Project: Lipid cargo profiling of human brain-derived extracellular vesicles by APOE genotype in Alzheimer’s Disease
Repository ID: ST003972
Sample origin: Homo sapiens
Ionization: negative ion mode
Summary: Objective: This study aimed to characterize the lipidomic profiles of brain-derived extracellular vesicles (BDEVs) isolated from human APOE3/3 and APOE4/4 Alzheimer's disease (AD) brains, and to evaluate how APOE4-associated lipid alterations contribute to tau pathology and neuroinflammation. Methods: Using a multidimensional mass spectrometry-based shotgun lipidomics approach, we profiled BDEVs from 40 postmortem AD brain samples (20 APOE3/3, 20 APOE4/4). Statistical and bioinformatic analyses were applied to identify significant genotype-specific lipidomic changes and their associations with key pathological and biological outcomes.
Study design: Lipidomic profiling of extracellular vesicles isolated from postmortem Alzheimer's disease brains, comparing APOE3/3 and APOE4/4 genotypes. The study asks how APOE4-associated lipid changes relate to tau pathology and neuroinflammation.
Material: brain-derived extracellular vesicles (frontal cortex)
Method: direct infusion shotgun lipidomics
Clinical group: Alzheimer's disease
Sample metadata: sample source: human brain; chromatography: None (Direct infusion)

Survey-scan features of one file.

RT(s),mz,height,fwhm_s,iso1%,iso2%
6,819.536,7.6e4,17,-,-
6,649.903,5.3e4,4,-,-
7,865.577,9.7e4,24,-,-
7,785.515,8.8e4,25,-,-
7,804.540,8.4e4,32,-,-
7,871.536,8.3e4,29,-,-
7,870.516,7.9e4,20,-,-
7,884.570,7.4e4,7,-,-
7,648.392,7.3e4,14,-,-
7,581.435,6.6e4,9,-,-
7,793.561,6.4e4,11,-,-
7,841.537,6.0e4,5,-,-
7,727.529,7.8e4,4,-,-
7,842.934,7.7e4,4,-,-
7,810.494,7.5e4,7,-,-
7,947.515,7.5e4,40,-,-
7,714.302,7.1e4,9,-,-
7,868.536,6.5e4,9,-,-
7,877.510,6.3e4,14,-,-
8,872.676,8.5e4,24,-,-
8,902.606,7.8e4,34,-,-
8,763.512,7.7e4,18,-,-
8,837.584,7.7e4,4,-,-
8,915.644,7.3e4,30,-,-
8,736.527,6.9e4,19,-,-
8,832.514,6.5e4,15,-,-
8,745.523,5.3e4,5,-,-
8,878.523,9.1e4,13,-,-
8,715.572,8.3e4,4,-,-
8,855.506,7.9e4,17,-,-
8,622.373,6.0e4,8,-,-
10,714.509,6.1e4,8,-,-
10,754.500,5.5e4,6,-,-
10,576.956,9.0e4,14,-,-
10,818.582,7.8e4,12,-,-
10,845.537,7.0e4,10,-,-
10,815.529,6.6e4,10,-,-
10,703.507,5.8e4,8,-,-
11,631.509,9.4e4,26,-,-
11,823.566,9.2e4,24,-,-
11,850.560,8.8e4,28,-,-
11,810.494,8.8e4,13,-,-
11,877.674,8.1e4,18,-,-
11,875.678,8.0e4,14,-,-
11,821.517,7.4e4,17,-,-
11,943.805,7.1e4,6,-,-
11,892.647,7.0e4,15,-,-
11,898.545,6.0e4,15,-,-
11,868.609,5.9e4,6,-,-
11,817.505,9.0e4,18,-,-
11,846.504,8.0e4,6,-,-
11,922.658,7.6e4,11,-,-
11,809.532,5.7e4,4,-,-
12,889.674,7.8e4,27,-,-
12,775.936,6.0e4,4,-,-
12,841.538,5.6e4,6,-,-
13,861.663,6.8e4,17,-,-
13,796.600,5.8e4,7,-,-
13,634.336,5.2e4,3,-,-
13,726.947,5.2e4,4,-,-
13,875.659,7.7e4,27,-,-
13,853.580,7.7e4,27,-,-
13,843.539,7.3e4,9,-,-
13,600.533,7.0e4,10,-,-
13,781.573,6.7e4,5,-,-
14,649.400,7.6e4,3,-,-
14,655.564,6.5e4,23,-,-
14,792.939,5.4e4,4,-,-
14,856.499,8.5e4,18,-,-
15,718.540,6.0e4,6,-,-
15,794.951,4.8e4,5,-,-
15,793.560,7.5e4,3,-,-
15,601.323,5.0e4,4,-,-
16,606.379,6.1e4,8,-,-
16,742.941,8.5e4,12,-,-
16,580.363,7.2e4,4,-,-
16,867.522,6.3e4,28,-,-
16,556.305,5.8e4,4,-,-
16,843.554,4.6e4,3,-,-
17,594.380,5.9e4,10,-,-
17,758.496,5.6e4,6,-,-
17,865.504,8.4e4,31,-,-
17,627.533,7.8e4,29,-,-
17,828.538,7.4e4,18,-,-
17,740.013,6.3e4,6,-,-
17,878.521,5.6e4,5,-,-
17,782.568,5.2e4,4,-,-
17,782.499,5.1e4,4,-,-
17,668.379,4.5e4,6,-,-
18,760.950,8.0e4,8,-,-
18,715.571,6.4e4,6,-,-
18,744.955,5.5e4,3,-,-
18,794.568,9.4e4,11,-,-
18,877.629,8.6e4,29,-,-
18,756.519,8.5e4,22,-,-
18,918.668,7.5e4,18,-,-
18,793.504,6.8e4,26,-,-
18,727.475,6.1e4,5,-,-
19,874.610,8.1e4,30,-,-
19,922.658,6.9e4,7,-,-
